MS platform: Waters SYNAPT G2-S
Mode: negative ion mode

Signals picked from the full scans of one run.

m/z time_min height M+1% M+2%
197.061 5.44 4.8e2 - -
461.137 5.44 3.9e2 - -
253.553 5.44 3.2e2 - -
137.097 5.44 3.2e2 - -
330.132 5.44 3.1e2 - -
124.040 5.44 2.9e2 - -
439.155 5.46 2.4e3 27 -
473.139 5.46 2.2e3 - -
175.024 5.46 1.2e3 - -
260.987 5.46 1.1e3 - -
212.000 5.46 5.2e2 - -
211.095 5.46 5.0e2 - -
237.051 5.46 3.6e2 - -
135.008 5.48 1.9e3 - -
149.023 5.48 1.6e3 - -
280.117 5.48 9.3e2 - -
113.024 5.48 7.7e2 - -
439.061 5.48 7.2e2 - -
423.163 5.48 4.4e2 - -
598.113 5.48 3.5e2 - -
204.978 5.48 3.5e2 - -
261.111 5.48 3.3e2 - -
110.032 5.48 2.6e2 - -
527.077 5.50 8.3e2 28 -
369.113 5.50 6.4e2 28 -
272.148 5.50 6.2e2 - -
377.177 5.50 6.1e2 - -
305.147 5.50 3.4e2 - -
285.169 5.50 3.0e2 - -
248.987 5.50 3.0e2 - -
463.246 5.50 2.6e2 - -
387.161 5.52 1.7e3 - -
273.168 5.52 7.2e2 - -
379.137 5.52 5.0e2 - -
273.982 5.52 4.0e2 - -
295.152 5.52 2.6e2 - -
243.122 5.54 1.1e3 - -
403.191 5.54 2.9e2 - -
547.009 5.54 2.6e2 - -
116.034 5.56 1.4e3 - -
270.133 5.56 1.0e3 - -
259.095 5.56 7.2e2 - -
240.123 5.56 2.5e2 - -
242.137 5.58 3.5e3 - -
301.068 5.58 1.3e3 - -
557.124 5.58 1.1e3 39 -
598.127 5.58 4.7e2 - -
399.158 5.58 2.7e2 - -
196.096 5.59 2.3e3 - -
704.963 5.59 7.8e2 - -
258.990 5.59 6.6e2 - -
333.697 5.59 5.4e2 - -
345.151 5.59 4.6e2 - -
333.591 5.59 4.6e2 - -
509.011 5.59 3.7e2 - -
741.169 5.59 2.8e2 - -
333.720 5.59 2.6e2 - -
447.123 5.61 1.8e3 - -
459.087 5.61 1.8e3 28 -
413.176 5.61 9.8e2 - -
462.958 5.61 9.4e2 - -
400.989 5.61 7.6e2 27 -
397.144 5.61 7.4e2 - -
229.142 5.61 4.7e2 - -
271.057 5.61 3.4e2 - -
333.764 5.61 3.2e2 - -
436.155 5.61 3.2e2 - -
333.514 5.61 2.9e2 - -
526.027 5.61 2.8e2 - -
315.097 5.61 2.7e2 - -
245.137 5.63 1.9e3 20 -
511.079 5.63 7.3e2 - -
262.109 5.63 6.4e2 - -
337.016 5.63 6.4e2 - -
167.050 5.63 5.8e2 - -
210.063 5.63 3.8e2 - -
245.010 5.63 3.8e2 - -
452.191 5.63 3.6e2 - -
333.599 5.63 3.5e2 - -
451.157 5.63 2.8e2 - -
333.496 5.63 2.6e2 - -
267.064 5.64 2.4e3 20 -
224.045 5.64 2.0e3 - -
175.023 5.64 1.8e3 - -
777.099 5.64 1.6e3 - -
209.059 5.64 1.5e3 - -
252.040 5.64 1.3e3 - -
704.969 5.64 9.9e2 - -
365.028 5.64 9.8e2 - -
208.051 5.64 9.4e2 - -
113.023 5.64 9.4e2 - -
404.167 5.64 8.7e2 - -
166.086 5.64 8.5e2 - -
799.082 5.64 7.6e2 - -
415.183 5.64 7.4e2 34 -
355.114 5.64 6.6e2 - -
299.184 5.64 5.6e2 - -
587.055 5.64 3.7e2 56 -
333.448 5.64 3.0e2 - -
180.056 5.64 2.9e2 - -
251.033 5.64 2.5e2 - -
223.038 5.66 1.8e3 - -
373.124 5.66 1.7e3 38 -
195.044 5.66 1.7e3 17 -
285.037 5.66 9.5e2 - -
712.067 5.66 6.4e2 25 -
452.950 5.66 5.7e2 - -
333.625 5.66 4.4e2 - -
333.581 5.66 3.5e2 - -
609.036 5.66 3.2e2 - -
315.100 5.66 3.1e2 - -
333.564 5.66 3.0e2 - -
185.117 5.66 2.5e2 - -
333.773 5.66 2.4e2 - -
221.078 5.68 3.7e3 - -
507.143 5.68 1.6e3 - -
225.053 5.68 1.4e3 - -
695.165 5.68 8.9e2 32 -
445.070 5.68 5.3e2 - -
333.615 5.68 4.6e2 - -
333.674 5.68 4.3e2 - -
667.012 5.68 4.1e2 - -
333.706 5.68 4.1e2 - -
337.001 5.68 3.6e2 - -
698.053 5.68 3.3e2 - -
333.551 5.68 3.2e2 - -
556.089 5.68 2.9e2 - -
376.138 5.68 2.5e2 - -
285.132 5.71 2.5e3 - -
554.100 5.71 1.7e3 44 -
427.155 5.71 1.2e3 - -
479.096 5.71 1.0e3 - -
783.109 5.71 9.5e2 - -
371.076 5.71 8.7e2 - -
273.074 5.71 7.5e2 - -
421.109 5.71 6.3e2 - -
471.083 5.71 5.2e2 - -
251.127 5.71 4.7e2 - -
367.007 5.71 4.1e2 - -
333.654 5.71 4.0e2 - -
285.074 5.71 3.9e2 - -
360.109 5.71 3.8e2 - -
332.982 5.71 3.3e2 - -
253.589 5.71 2.9e2 - -
705.971 5.71 2.9e2 - -
230.137 5.71 2.7e2 - -
463.119 5.72 3.4e3 - -
336.004 5.72 2.9e3 16 -
351.014 5.72 1.9e3 - -
349.199 5.72 1.3e3 - -
371.131 5.72 1.2e3 33 -
266.098 5.72 1.2e3 - -
197.117 5.72 1.0e3 - -
395.167 5.72 8.1e2 - -
196.051 5.72 5.2e2 - -
197.059 5.72 4.4e2 - -
227.126 5.72 4.0e2 - -
393.208 5.72 3.6e2 - -
253.489 5.72 2.5e2 - -
308.056 5.72 2.4e2 - -
467.207 5.74 3.7e3 - -
381.096 5.74 1.9e3 18 -
439.157 5.74 9.9e2 - -
215.000 5.74 8.5e2 - -
253.516 5.74 3.4e2 - -
325.088 5.74 2.5e2 - -
429.207 5.76 2.8e3 26 -
443.186 5.76 2.1e3 20 -
459.218 5.76 1.2e3 - -
373.146 5.76 9.8e2 - -
244.153 5.76 6.3e2 - -
291.086 5.76 5.7e2 - -
333.735 5.76 5.1e2 - -
409.177 5.76 4.7e2 - -
243.121 5.76 3.4e2 - -
425.178 5.76 3.3e2 - -
253.547 5.76 2.5e2 - -
333.542 5.76 2.5e2 - -
568.105 5.76 2.4e2 - -
363.161 5.78 2.5e3 - -
257.079 5.78 1.5e3 - -
287.146 5.78 1.4e3 - -
301.145 5.78 9.8e2 - -
226.054 5.78 4.8e2 - -
332.976 5.78 3.2e2 - -
271.153 5.79 2.0e3 27 -
423.160 5.79 7.7e2 - -
559.107 5.79 5.5e2 - -
719.004 5.79 4.2e2 - -
362.161 5.79 3.6e2 - -
225.148 5.79 2.5e2 - -
432.218 5.81 3.2e3 - -
459.225 5.81 1.3e3 - -
442.145 5.81 1.2e3 - -
359.132 5.81 1.1e3 - -
429.174 5.81 7.5e2 - -
208.096 5.81 7.0e2 - -
557.118 5.81 4.5e2 - -
497.195 5.81 4.2e2 - -
459.179 5.81 3.5e2 - -
